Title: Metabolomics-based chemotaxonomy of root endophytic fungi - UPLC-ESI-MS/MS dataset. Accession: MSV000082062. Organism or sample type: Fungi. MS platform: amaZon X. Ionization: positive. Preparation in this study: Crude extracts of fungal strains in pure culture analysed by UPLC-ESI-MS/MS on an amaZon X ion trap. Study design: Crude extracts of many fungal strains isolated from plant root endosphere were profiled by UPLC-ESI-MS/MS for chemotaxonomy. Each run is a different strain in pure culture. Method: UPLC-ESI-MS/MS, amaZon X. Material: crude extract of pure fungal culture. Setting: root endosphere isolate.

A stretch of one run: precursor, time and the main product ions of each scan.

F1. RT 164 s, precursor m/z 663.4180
20-100%: 607.3514 551.2920 496.3063 495.1588 | 5-20%: 644.1772 608.3424 607.9833 576.8035 552.6796 552.2763 549.2599 532.0844 511.9138 497.2089 495.3446 461.1157 338.0531 336.1852

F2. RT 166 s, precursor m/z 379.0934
20-100%: 361.8969 361.0466 334.1694 309.2265 295.1099 293.2097 253.0926 252.1087 251.1479 250.1045 238.1469 205.1225 197.1213 183.0246 171.0146 159.1772 157.1546 133.0533

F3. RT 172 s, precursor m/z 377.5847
20-100%: 361.0534 358.2599 307.2309 293.2089 251.1579 171.0950 159.0167 157.0718 | 5-20%: 363.3344 356.1213 353.2199 329.1461 297.1249 210.9905 185.1656 155.0531 148.0532 143.0134

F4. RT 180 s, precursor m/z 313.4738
20-100%: 267.1587 255.0833 250.9603 188.0645 187.8358 176.9674 145.0186 | 5-20%: 296.0272 267.8655 253.1158 239.1154 209.8967 207.0532 199.9664 189.1779 175.0530 146.0820 105.1446

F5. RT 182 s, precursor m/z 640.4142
20-100%: 621.1506 620.8998 617.7722 603.7040 596.0549 576.9921 561.7134 540.9281 539.0218 432.0152 427.1685 400.6829 337.9652 310.1262 250.9284 215.0846 214.1313 196.1117

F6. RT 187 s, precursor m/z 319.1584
20-100%: 301.0456 283.0810 231.0446 | 5-20%: 302.0542 300.1082 268.1630 266.9742 257.0558 255.0047 249.0407 240.9479 233.0621 232.0441 219.0304 217.0121 198.2094 187.1384 149.0219

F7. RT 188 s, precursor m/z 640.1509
20-100%: 630.8734 621.8864 618.5960 581.8657 575.8716 573.3751 567.4595 559.7094 551.6931 547.7755 527.3369 469.9536 443.0215 421.2405 366.2096 300.1801 214.1124 196.1112

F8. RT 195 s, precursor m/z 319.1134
20-100%: 301.0972 283.1165 230.9976 | 5-20%: 301.9837 301.3632 300.1591 299.2826 284.0577 265.0135 257.1482 248.9831 233.0399 203.0128 187.0930 174.9595 122.9539 | 0-5%: 254.0316 232.1188

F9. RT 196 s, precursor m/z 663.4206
20-100%: 608.2608 607.3480 551.3064 495.2319 | 5-20%: 647.5504 644.6821 619.0781 591.9650 564.2949 552.3440 549.3017 496.2597 413.1157 401.0553 336.1341 332.1862 237.0535 | 0-5%: 599.6467

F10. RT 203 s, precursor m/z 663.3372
20-100%: 607.3137 552.2452 551.2973 495.1885 | 5-20%: 650.4523 641.2408 622.7494 608.2839 606.4598 604.1245 572.8708 549.0756 543.7722 534.9670 496.2222 490.1468 449.1201 336.1489

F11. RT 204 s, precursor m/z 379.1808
20-100%: 358.8969 351.1785 334.1345 293.0479 254.2373 253.1781 251.1355 199.2107 197.1896 189.1445 185.1269 177.0218 171.0137 159.1131 157.1306 149.1501 145.0985 142.9931

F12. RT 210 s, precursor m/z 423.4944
20-100%: 407.0552 405.3378 393.0669 388.9319 379.3065 365.2093 357.7715 350.9306 346.0847 345.3345 334.1160 310.0765 288.8852 281.1157 258.9594 237.1156 172.1469 156.9595
